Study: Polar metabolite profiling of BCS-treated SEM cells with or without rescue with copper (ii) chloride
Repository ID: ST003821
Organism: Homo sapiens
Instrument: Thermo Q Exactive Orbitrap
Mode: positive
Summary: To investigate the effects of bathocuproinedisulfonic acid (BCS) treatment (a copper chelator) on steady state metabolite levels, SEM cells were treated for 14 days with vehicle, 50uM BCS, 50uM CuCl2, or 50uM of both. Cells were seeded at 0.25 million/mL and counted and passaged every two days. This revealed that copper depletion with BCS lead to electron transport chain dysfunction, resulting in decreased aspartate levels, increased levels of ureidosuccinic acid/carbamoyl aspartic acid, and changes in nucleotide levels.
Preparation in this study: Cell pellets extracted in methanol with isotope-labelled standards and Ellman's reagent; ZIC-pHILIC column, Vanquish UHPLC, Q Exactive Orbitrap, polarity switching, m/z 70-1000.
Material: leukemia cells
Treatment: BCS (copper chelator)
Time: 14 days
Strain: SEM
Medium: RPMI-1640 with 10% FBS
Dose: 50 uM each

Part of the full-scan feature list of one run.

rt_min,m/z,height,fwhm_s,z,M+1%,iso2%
19.34,578.696,8.3e4,20,1,53,50
19.36,536.683,1.3e5,24,-,-,-
19.36,736.590,6.8e4,21,-,-,-
19.39,171.102,7.0e4,44,-,-,-
19.42,127.112,6.6e4,70,-,-,-
19.44,87.092,8.3e4,72,-,-,-
19.62,322.831,2.3e5,17,-,-,-
19.65,266.866,3.2e5,20,-,-,-
19.65,328.873,7.3e4,19,-,-,-
19.65,444.769,7.1e4,14,-,-,-
19.65,234.923,6.8e4,28,-,-,-
19.67,388.803,9.7e4,14,-,-,-
19.67,102.091,6.7e4,70,-,-,-
19.72,306.858,1.7e5,17,-,-,-
19.72,146.926,1.3e5,29,-,-,-
19.75,184.920,1.4e5,25,-,-,-
19.75,312.899,1.3e5,25,-,-,-
19.75,241.154,7.9e4,75,-,-,-
19.78,250.891,1.9e5,23,-,-,-
19.78,454.813,7.1e4,23,-,-,-
19.80,194.118,1.7e5,75,-,-,-
19.80,290.884,1.2e5,22,-,-,-
19.85,390.876,1.5e5,22,1,17,-
19.85,191.128,9.7e4,84,-,-,-
19.85,218.896,7.4e4,22,-,-,-
19.88,274.910,7.3e4,14,-,-,-
19.88,290.918,6.5e4,26,-,-,-
19.90,174.001,1.7e5,23,-,-,-
19.90,297.959,1.1e5,17,-,-,-
19.90,438.839,1.0e5,19,-,-,-
19.90,173.117,8.0e4,70,-,-,-
19.90,140.972,7.4e4,22,-,-,-
19.93,123.040,1.9e5,66,-,-,-
19.93,233.967,1.5e5,19,-,-,-
19.93,202.922,9.0e4,15,-,-,-
19.96,139.018,1.5e5,49,-,-,-
19.96,97.991,1.4e5,37,-,-,-
19.96,164.067,1.3e5,60,-,-,-
19.96,141.051,1.3e5,34,-,-,-
19.96,234.918,1.2e5,17,-,-,-
19.96,378.872,9.7e4,20,-,-,-
19.96,315.970,6.7e4,17,-,-,-
19.96,383.216,6.6e4,64,-,-,-
19.98,143.040,5.6e5,48,-,-,-
19.98,161.050,2.7e5,46,-,-,-
19.98,119.040,2.2e5,37,-,-,-
19.98,214.091,2.2e5,73,-,-,-
19.98,270.148,1.0e5,23,-,-,-
19.98,168.946,8.8e4,19,-,-,-
19.98,186.944,7.7e4,14,-,-,-
19.98,177.160,7.6e4,72,-,-,-
19.98,194.085,6.7e4,69,-,-,-
28.47,1061.644,1.3e5,33,-,-,-
28.48,1043.612,6.6e4,32,-,-,-
28.49,1060.640,1.5e5,33,-,-,-
